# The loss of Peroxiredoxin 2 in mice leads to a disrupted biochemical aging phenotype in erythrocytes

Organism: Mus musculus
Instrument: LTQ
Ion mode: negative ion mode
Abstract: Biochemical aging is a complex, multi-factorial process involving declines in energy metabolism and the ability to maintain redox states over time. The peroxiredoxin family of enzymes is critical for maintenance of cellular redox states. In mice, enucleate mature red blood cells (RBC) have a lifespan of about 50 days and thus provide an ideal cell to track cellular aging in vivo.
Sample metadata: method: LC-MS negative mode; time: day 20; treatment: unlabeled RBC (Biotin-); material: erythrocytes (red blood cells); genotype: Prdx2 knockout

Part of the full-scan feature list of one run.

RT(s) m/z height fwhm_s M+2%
347 467.3 1.2e4 2 -
347 374.4 9.9e3 5 -
347 579.5 9.4e3 5 -
347 610.7 9.3e3 4 -
347 690.3 8.8e3 8 -
347 510.7 8.2e3 2 -
347 237.2 8.1e3 15 -
347 686.5 6.5e3 3 -
347 368.5 4.5e3 4 -
347 630.8 4.3e3 5 -
347 240.2 4.1e3 9 -
347 736.1 3.3e3 4 -
348 819.3 1.6e4 6 -
348 519.5 1.5e4 16 -
348 398.6 1.2e4 5 -
348 169.2 1.1e4 19 -
348 419.5 1.1e4 18 -
348 562.5 1.0e4 6 -
348 676.6 8.5e3 6 -
348 666.6 8.2e3 3 -
348 427.5 6.5e3 6 -
348 142.2 5.8e3 11 -
348 521.5 4.6e3 3 -
348 541.4 4.4e3 5 -
348 288.2 4.2e3 3 -
348 491.4 3.6e3 5 -
348 800.3 3.6e3 4 -
348 384.4 3.3e3 2 -
348 632.6 1.5e4 7 -
348 498.2 1.1e4 2 -
348 578.3 9.6e3 4 -
348 312.5 8.0e3 11 -
348 667.3 7.6e3 12 -
348 540.4 6.8e3 2 -
348 687.5 6.7e3 4 -
348 694.1 6.6e3 4 -
348 850.3 3.7e3 5 -
349 353.5 1.1e4 5 -
349 610.1 8.5e3 3 -
349 706.2 7.5e3 5 -
349 903.9 6.6e3 3 -
349 816.4 6.3e3 10 -
349 592.5 5.1e3 7 -
349 501.4 4.9e3 8 -
349 268.3 4.4e3 5 -
349 602.8 3.7e3 3 -
349 289.2 3.6e3 3 -
349 187.2 1.2e4 16 -
349 497.3 1.2e4 3 -
349 582.1 9.5e3 3 -
349 451.4 8.7e3 3 -
349 695.3 8.6e3 11 -
349 879.4 8.2e3 5 -
349 415.2 7.1e3 7 -
349 901.3 6.7e3 4 -
349 496.4 5.0e3 2 -
349 140.3 4.6e3 22 -
349 292.3 4.1e3 4 -
349 321.4 3.9e3 4 -
349 858.5 1.5e4 5 -
349 745.4 1.2e4 7 -
349 325.1 1.1e4 3 -
349 819.6 1.1e4 5 -
349 635.7 9.7e3 10 -
349 420.5 9.4e3 14 -
349 692.6 8.3e3 3 -
349 616.7 8.0e3 4 -
349 482.4 7.9e3 4 -
349 225.2 7.7e3 16 -
349 691.6 7.4e3 5 -
349 677.8 6.9e3 4 -
349 234.2 5.8e3 15 -
349 571.3 5.1e3 5 -
349 608.7 5.1e3 5 -
349 110.2 4.2e3 3 -
350 236.3 1.3e4 7 -
350 233.3 1.3e4 6 -
350 155.1 1.2e4 25 -
350 869.7 1.0e4 2 -
350 709.4 8.6e3 2 -
350 721.7 8.6e3 3 -
350 439.5 5.5e3 15 -
350 597.5 4.7e3 5 -
350 919.3 4.5e3 2 -
350 814.6 4.3e3 4 -
350 392.5 1.6e4 8 -
350 555.9 8.8e3 4 -
350 244.2 8.7e3 6 -
350 535.8 8.6e3 3 -
350 667.6 8.4e3 3 -
350 341.3 7.7e3 5 -
350 393.4 7.3e3 8 -
350 401.5 6.5e3 3 -
350 128.2 6.3e3 11 -
350 310.4 5.0e3 8 -
350 598.0 4.9e3 4 -
350 821.5 4.9e3 4 -
351 663.7 1.3e4 4 -
351 818.7 1.2e4 3 -
351 722.5 7.2e3 7 -
